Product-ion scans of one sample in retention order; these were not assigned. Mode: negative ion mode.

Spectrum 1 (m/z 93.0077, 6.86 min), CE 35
91.0938/999
87.0293/864
81.0439/860
73.0215/790
63.0406/855
63.0061/731
59.8990/766
59.0707/730
57.9379/837
55.0535/777
52.0568/764
51.9507/768
51.0714/734
50.9568/799

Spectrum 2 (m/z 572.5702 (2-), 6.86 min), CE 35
905.1063/223
850.0261/219
721.3126/238
593.4413/240
572.5698/844
538.2147/213
373.5280/225
372.2163/246
339.9768/218
222.3409/221
144.1158/201
96.9449/227
78.9588/999
53.2608/213

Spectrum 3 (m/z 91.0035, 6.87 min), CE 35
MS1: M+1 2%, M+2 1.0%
82.3694/952
74.2016/800
71.7329/931
70.3807/918
70.2649/889
57.8529/966
56.9428/866
55.1777/999
54.0285/919

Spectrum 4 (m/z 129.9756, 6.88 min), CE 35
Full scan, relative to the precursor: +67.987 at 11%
61.9881/999

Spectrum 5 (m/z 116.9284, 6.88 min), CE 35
116.9283/746
110.1063/53
99.9255/999
73.0290/166
69.9541/56
51.9449/53

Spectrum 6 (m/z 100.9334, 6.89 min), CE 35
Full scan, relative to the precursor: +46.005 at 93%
77.0147/943
75.4051/802
75.1525/999
56.8784/880
51.5569/913

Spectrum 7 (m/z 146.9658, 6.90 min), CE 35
61.9881/999

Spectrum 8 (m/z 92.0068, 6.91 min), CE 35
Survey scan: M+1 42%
86.8668/959
62.7903/999

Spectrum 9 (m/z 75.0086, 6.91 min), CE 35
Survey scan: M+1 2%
75.0083/999
67.5461/265
67.3505/221
66.5625/220
65.1969/194
62.4685/207
60.0607/193
54.3684/217
51.9127/212
50.3023/219

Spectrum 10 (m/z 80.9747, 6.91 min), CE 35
79.1042/999
72.3526/651
69.0105/637
55.5671/752
51.0242/656

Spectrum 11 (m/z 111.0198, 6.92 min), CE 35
111.0194/999
102.8334/836
98.0038/875
96.6017/867
92.2014/808
84.4771/985
75.0983/907
72.6804/926
67.6979/807
66.3965/829
63.5329/878
59.5036/937
55.7883/819

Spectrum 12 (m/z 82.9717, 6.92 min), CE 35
80.1017/881
76.0243/888
76.0203/916
74.9844/793
74.0858/894
69.0297/942
67.8974/774
65.9383/790
64.0460/788
63.0061/942
62.0927/781
60.0638/743
56.9423/778
54.9624/999

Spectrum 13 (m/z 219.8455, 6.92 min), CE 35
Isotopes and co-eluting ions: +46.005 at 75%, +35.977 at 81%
178.4839/835
156.5302/881
105.5287/926
92.2498/760
90.8365/950
84.1342/822
57.9432/999
56.5934/828

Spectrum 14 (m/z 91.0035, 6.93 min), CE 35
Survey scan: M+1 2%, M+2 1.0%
83.2207/883
71.2419/808
65.3246/915
62.4057/934
57.2778/897
55.4272/846
50.6349/999

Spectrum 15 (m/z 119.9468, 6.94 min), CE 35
116.1239/54
88.1118/53
61.9881/999
50.0061/50

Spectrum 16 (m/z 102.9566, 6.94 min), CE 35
92.8535/957
83.7772/919
80.8023/752
65.6785/919
64.5430/915
57.8058/872
56.7983/999
56.3849/797
54.7193/776
53.2620/867
50.0866/916

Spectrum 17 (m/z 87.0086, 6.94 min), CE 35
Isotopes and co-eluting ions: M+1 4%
71.0679/865
59.1109/988
58.8459/834
52.7141/999
50.2905/853

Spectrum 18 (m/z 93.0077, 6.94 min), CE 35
68.2413/792
66.8730/999
63.8770/813
51.0874/865

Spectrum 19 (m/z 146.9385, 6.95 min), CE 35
61.9881/999

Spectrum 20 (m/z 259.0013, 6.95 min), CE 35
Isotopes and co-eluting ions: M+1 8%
246.8276/205
221.8419/263
174.9983/320
165.9600/205
154.9920/836
146.9383/763
110.8485/224
102.9485/999
61.9879/666
58.9585/266

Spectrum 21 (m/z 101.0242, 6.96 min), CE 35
88.1615/896
87.7470/999
74.5542/908
73.7083/838
68.7182/945
66.5824/785
58.4930/865

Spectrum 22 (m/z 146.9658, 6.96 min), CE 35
61.9881/999

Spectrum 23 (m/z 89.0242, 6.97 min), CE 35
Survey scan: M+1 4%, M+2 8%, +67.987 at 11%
89.0240/999
84.1599/170
82.4189/173
78.2446/172
74.4471/163
73.8359/187
62.5469/184
60.3075/154
59.0792/161
58.7968/174
57.8908/149

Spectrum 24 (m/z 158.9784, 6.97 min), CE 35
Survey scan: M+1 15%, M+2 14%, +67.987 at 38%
131.0217/109
130.9832/707
110.8894/85
102.9884/999
98.9632/86
86.9934/83
68.9953/210

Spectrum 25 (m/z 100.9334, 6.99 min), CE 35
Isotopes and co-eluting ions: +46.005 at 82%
92.6275/999
89.2823/944
85.0791/981
75.6855/939
64.5000/886
62.2484/922
53.4722/960
53.4016/917
50.7239/875
50.5362/873

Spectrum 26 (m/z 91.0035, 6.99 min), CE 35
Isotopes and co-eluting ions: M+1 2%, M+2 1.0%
78.2771/999
65.2608/856
62.8195/919

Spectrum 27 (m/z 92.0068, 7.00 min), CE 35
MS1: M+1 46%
86.0591/846
63.6115/939
62.7125/999

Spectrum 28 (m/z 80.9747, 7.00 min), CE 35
69.4141/819
66.9306/881
61.7712/774
58.9644/999

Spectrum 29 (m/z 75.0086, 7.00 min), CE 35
75.0085/999
69.5484/205
68.4599/196
57.7626/190
55.7974/192

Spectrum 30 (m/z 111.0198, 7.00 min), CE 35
93.1745/999
78.1801/822
74.4975/782
74.3612/905
72.8810/759
72.4886/967
69.2710/892
51.5397/830
51.5078/845

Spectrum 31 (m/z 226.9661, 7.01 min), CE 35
183.0750/195
173.1926/197
162.9982/598
158.9780/541
142.9920/626
130.9833/999
115.8901/176
102.9882/379
92.9952/722
71.9906/172
69.9611/168
59.0751/182

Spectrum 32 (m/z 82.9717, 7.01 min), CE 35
80.5426/948
78.2372/882
69.5832/860
57.0049/878
54.9629/845
53.3227/999

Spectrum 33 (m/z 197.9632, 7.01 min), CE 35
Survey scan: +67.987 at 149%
135.1543/36
129.9752/45
61.9881/999
52.0288/35

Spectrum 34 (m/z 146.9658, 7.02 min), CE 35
61.9881/999

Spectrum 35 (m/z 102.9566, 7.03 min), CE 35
73.6249/999
71.1847/879
71.1210/794
70.2774/825
66.6188/868
63.7539/956
60.0620/927
60.0603/994
55.5711/791
52.9763/854

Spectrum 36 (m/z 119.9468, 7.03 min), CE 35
104.3993/60
83.7187/57
68.6354/63
61.9881/999
53.5597/59
53.0239/58

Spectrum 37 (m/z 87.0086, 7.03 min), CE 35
64.3033/939
56.4407/963
55.9919/999
52.1508/947

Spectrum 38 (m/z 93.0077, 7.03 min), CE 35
76.0200/933
58.6755/890
57.9363/999

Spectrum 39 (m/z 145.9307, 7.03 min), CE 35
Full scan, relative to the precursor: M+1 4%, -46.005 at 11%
105.4471/244
101.9331/309
93.0088/217
76.5684/238
65.7463/202
61.9879/999
59.3406/201
55.5748/222

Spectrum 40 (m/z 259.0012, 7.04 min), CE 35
209.9894/159
174.9985/243
154.9924/792
146.9383/381
102.9483/999
61.9879/354
50.9578/163

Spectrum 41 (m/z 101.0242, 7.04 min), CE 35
91.9342/999
83.7669/882
78.7136/951
63.2947/961
62.4776/840
62.3856/888
60.6752/905
58.7799/937
56.5742/857
51.5751/857

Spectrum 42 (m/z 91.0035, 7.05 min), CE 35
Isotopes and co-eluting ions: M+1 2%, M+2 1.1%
71.5231/878
61.3777/999
54.8753/792

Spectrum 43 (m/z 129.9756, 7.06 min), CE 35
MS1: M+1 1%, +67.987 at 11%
61.9881/999

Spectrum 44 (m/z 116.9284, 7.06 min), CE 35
116.9283/776
99.9255/999
88.6810/51
86.2913/53
76.1731/47
73.1545/48
73.0290/210
63.6763/69
51.1860/56
50.8591/66

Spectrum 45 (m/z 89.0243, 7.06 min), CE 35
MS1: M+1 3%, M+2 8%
89.0241/999
85.1317/152
71.8381/162
68.4897/160
62.8009/197
60.2044/200
52.0713/152

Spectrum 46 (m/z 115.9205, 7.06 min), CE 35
115.9204/522
99.9253/999
85.9795/261
61.9337/259

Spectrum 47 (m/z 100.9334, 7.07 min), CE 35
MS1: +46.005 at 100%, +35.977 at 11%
85.4275/999
81.0785/988
63.2344/993
57.8781/863

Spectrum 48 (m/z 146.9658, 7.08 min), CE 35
61.9881/999

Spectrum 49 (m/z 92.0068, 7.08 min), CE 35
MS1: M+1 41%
75.6565/897
73.4633/999
73.1365/807
68.7815/771
65.6411/725
65.3155/818
61.2469/837
57.2199/740

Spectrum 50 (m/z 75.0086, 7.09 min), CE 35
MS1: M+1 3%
75.0082/999
71.7568/215
70.8814/226
67.1541/233
60.2996/212
50.5691/219

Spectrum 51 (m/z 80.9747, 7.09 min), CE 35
71.1837/831
70.8262/999
62.0084/755
60.8484/785
55.3697/922
53.6909/927
53.1414/814
51.3267/925
50.7639/859

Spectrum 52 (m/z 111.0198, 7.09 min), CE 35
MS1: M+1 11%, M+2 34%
103.2157/999
95.2654/920
93.1842/984
79.8970/889
75.7849/912
67.0332/888
51.1953/992

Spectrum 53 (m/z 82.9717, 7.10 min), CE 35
71.5816/999
66.3338/829
51.2042/891

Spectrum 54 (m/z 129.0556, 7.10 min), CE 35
126.2803/418
114.5301/405
63.5990/427
61.9879/999
59.0940/558
58.9364/405
56.1701/464
54.2991/429

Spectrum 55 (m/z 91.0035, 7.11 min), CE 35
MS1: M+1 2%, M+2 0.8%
89.5016/850
65.9510/999

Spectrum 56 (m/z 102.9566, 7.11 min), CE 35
80.7553/971
74.8133/999
61.9265/788
57.6462/854

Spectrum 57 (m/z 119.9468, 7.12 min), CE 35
90.1830/62
89.8544/60
76.9453/55
62.7754/59
62.7733/54
61.9881/999
59.8509/66
58.7387/66

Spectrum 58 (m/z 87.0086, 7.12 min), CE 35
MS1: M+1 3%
83.1143/886
68.0202/999
67.9947/948
53.9673/857

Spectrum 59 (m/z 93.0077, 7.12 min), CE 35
86.4937/999
74.0776/808
67.4261/914
66.7917/860
63.6518/878

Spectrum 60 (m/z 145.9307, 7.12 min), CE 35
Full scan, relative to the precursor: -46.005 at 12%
123.9336/201
120.5687/183
93.0591/224
90.7533/212
66.8300/236
61.9881/999
60.5382/186
54.4620/227

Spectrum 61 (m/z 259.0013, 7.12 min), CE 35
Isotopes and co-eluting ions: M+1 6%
223.8391/221
221.8425/266
174.9984/577
154.9923/999
150.8900/235
146.9384/954
102.9485/907
61.9880/474

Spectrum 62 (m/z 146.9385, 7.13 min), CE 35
61.9881/999

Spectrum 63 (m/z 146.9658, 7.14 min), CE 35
61.9881/999

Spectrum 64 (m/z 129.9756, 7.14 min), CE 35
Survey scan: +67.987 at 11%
61.9881/999

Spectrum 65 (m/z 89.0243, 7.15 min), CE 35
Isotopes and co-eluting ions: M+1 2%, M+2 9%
89.0239/999
69.9151/218
62.6917/238
60.8317/244
59.0132/214

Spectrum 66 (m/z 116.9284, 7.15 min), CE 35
116.9282/699
99.9255/999
84.0474/50
82.9564/44
78.1070/50
73.0290/197

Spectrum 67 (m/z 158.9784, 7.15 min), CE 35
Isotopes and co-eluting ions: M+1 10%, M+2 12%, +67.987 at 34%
138.0049/85
130.9833/570
102.9884/999
84.0742/82
68.9953/92

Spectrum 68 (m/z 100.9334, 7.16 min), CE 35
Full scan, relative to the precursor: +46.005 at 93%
96.4810/855
91.5607/892
90.7745/814
87.2220/707
86.5889/735
83.8651/999
75.8310/748
75.6322/935
57.9797/852
53.2739/854

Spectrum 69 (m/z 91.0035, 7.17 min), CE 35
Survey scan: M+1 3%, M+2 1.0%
60.9423/999
50.0207/996

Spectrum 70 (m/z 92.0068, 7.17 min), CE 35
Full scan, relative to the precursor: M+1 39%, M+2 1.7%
72.2420/962
66.0404/984
62.4358/929
55.8429/877
51.1689/999

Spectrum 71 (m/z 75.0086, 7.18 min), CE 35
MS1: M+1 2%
75.0083/999
68.6384/257

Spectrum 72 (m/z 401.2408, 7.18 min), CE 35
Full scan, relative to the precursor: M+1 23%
395.2898/37
192.9066/33
129.9756/306
112.9852/72
61.9881/999

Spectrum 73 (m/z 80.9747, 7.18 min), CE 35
70.6272/875
68.4573/999
54.0571/844

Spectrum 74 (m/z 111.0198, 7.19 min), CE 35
86.1885/801
79.9572/778
78.8803/743
75.4995/857
69.2459/999
68.3976/742
67.1709/766
54.1350/752
52.7451/737

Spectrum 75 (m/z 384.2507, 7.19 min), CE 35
363.0449/61
348.0481/69
262.2971/82
162.1987/70
150.0129/72
150.0005/91
136.9093/119
112.9853/999
61.9880/119

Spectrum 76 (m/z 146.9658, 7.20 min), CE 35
61.9881/999

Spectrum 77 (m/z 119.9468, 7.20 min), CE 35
61.9881/999
55.6387/54
55.3371/60

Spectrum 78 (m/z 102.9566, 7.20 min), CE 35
98.7043/910
87.9161/999
81.1922/962
67.5584/985
61.3020/824
59.4693/927
56.8219/794
55.8346/847
55.0037/931

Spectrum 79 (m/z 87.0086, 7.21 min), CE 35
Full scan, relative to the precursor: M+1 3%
84.7681/953
69.7442/981
68.5202/920
66.0364/999
60.8567/903
54.1074/916
53.0146/880
50.1115/875

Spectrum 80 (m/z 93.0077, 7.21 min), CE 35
75.1719/964
68.8166/979
66.1296/913
63.3162/882
62.3746/997
58.9526/837
58.8368/988
55.8992/914
54.1596/894
50.7615/999

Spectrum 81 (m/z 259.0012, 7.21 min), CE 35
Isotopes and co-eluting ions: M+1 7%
212.1124/197
174.9984/611
154.9922/999
146.9381/577
102.9483/943
99.9736/203
61.9879/502

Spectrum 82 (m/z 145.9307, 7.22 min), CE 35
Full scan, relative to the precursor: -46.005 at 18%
130.3647/291
100.8979/271
96.0232/318
74.7301/347
61.9879/999
58.8620/340

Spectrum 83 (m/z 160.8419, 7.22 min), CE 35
132.9804/999
112.8697/610
104.9858/892
77.0017/745
68.0212/677

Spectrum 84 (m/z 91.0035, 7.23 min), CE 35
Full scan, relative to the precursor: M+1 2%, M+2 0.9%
71.6908/999
71.4008/928
64.9673/826
61.3855/902
59.8212/946
59.6623/847

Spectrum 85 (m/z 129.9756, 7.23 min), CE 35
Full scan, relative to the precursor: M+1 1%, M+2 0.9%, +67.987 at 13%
61.9881/999

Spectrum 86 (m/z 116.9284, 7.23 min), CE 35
116.9282/752
101.3374/50
99.9255/999
95.7267/57
79.7582/58
73.0290/175
63.6864/47
60.3040/67
56.8356/54
50.3108/43

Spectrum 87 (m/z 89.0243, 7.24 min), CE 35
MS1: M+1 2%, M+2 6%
89.0241/999
71.5144/135
66.5099/167
57.9388/170
51.1347/148

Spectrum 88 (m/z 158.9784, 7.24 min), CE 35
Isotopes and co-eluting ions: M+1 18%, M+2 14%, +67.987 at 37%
130.9832/729
102.9883/999
98.1014/96
75.9144/83
68.9953/132

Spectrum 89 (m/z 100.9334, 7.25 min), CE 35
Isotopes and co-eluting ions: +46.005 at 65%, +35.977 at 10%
84.1326/999
76.3317/833
75.2940/906
70.5429/840
54.0347/911

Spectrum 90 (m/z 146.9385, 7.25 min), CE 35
61.9881/999

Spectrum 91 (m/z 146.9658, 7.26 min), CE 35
61.9881/999

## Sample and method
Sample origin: Vibrio cholerae
Mass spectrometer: Thermo Fusion Orbitrap
Method: rp neg
Material: bacterial cells
Strain: N16961 background
Sample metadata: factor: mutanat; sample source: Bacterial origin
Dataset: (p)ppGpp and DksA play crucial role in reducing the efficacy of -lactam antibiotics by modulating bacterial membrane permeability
